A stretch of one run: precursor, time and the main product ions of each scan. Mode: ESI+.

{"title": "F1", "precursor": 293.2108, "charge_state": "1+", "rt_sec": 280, "peakList": [[81.0704,74],[93.0703,78],[95.0859,82],[99.0808,76],[107.0858,77],[133.1011,64],[151.1117,100],[163.1116,76],[275.1997,88],[293.2151,96]]}

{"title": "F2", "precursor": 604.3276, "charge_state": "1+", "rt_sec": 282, "peakList": [[83.0871,24],[95.0873,22],[97.1029,38],[107.0874,26],[125.0982,67],[189.1156,56],[213.1163,25],[227.1324,100],[245.1434,30],[397.2325,22]]}

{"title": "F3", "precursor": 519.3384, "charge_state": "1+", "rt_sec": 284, "peakList": [[81.0704,5],[93.0703,5],[95.0859,5],[107.0858,7],[109.0650,4],[109.1013,5],[121.1015,4],[125.0962,7],[133.1012,4],[519.3340,100]]}

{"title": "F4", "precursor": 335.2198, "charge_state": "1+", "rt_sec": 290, "peakList": [[81.0705,6],[93.0702,8],[95.0860,9],[99.0808,6],[107.0858,8],[121.1013,6],[123.0819,6],[125.0962,8],[151.1118,6],[335.2187,100]]}

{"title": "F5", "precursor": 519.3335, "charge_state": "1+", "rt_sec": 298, "peakList": [[81.0704,5],[93.0703,4],[95.0859,6],[107.0858,7],[109.0651,4],[109.1015,5],[121.1012,5],[125.0961,8],[149.0961,4],[519.3321,100]]}

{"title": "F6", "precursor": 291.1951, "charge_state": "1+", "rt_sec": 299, "peakList": [[81.0704,62],[95.0495,57],[95.0859,68],[99.0808,68],[107.0858,57],[149.0960,54],[151.1116,100],[187.1115,61],[273.1848,52],[275.2049,55]]}

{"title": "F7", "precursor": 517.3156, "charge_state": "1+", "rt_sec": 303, "peakList": [[81.0704,11],[93.0703,9],[95.0859,11],[107.0858,9],[109.1015,8],[121.1013,6],[125.0962,9],[193.1203,6],[275.1254,9],[517.3161,100]]}

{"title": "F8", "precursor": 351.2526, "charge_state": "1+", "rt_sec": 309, "peakList": [[81.0704,100],[93.0703,89],[95.0859,87],[107.0858,85],[109.1014,74],[151.1116,86],[179.1428,69],[277.2158,77],[292.2268,84],[293.2157,72]]}

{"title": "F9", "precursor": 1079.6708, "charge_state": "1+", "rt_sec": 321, "peakList": [[81.0705,2],[95.0495,2],[95.0860,2],[107.0871,2],[125.0964,2],[199.0956,2],[227.1274,2],[993.5560,3],[994.5612,1],[1079.6687,100]]}

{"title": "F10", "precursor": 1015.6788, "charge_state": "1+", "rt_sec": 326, "peakList": [[81.0703,2],[91.0547,2],[93.0713,2],[95.0505,2],[95.0859,2],[107.0858,2],[119.0856,2],[125.0963,2],[227.1273,2],[1015.6743,100]]}

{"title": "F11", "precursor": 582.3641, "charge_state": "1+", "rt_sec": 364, "peakList": [[89.0602,4],[99.0444,2],[111.0807,2],[133.0858,3],[457.3495,100],[458.3528,31],[459.3560,4],[501.3757,11],[502.3788,13],[503.3813,3]]}

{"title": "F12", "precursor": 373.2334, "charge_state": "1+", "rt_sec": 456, "peakList": [[80.9494,3],[90.9771,68],[112.0881,2],[152.0710,3],[207.0616,2],[316.0923,2],[327.1917,5],[327.2265,100],[328.2305,21],[373.2368,28]]}

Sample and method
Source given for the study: drinking fountain
Instrument: Q Exactive
Preparation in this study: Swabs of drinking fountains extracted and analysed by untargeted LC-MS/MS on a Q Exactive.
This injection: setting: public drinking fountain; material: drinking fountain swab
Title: Wide MS Course Human Habitat Group 5
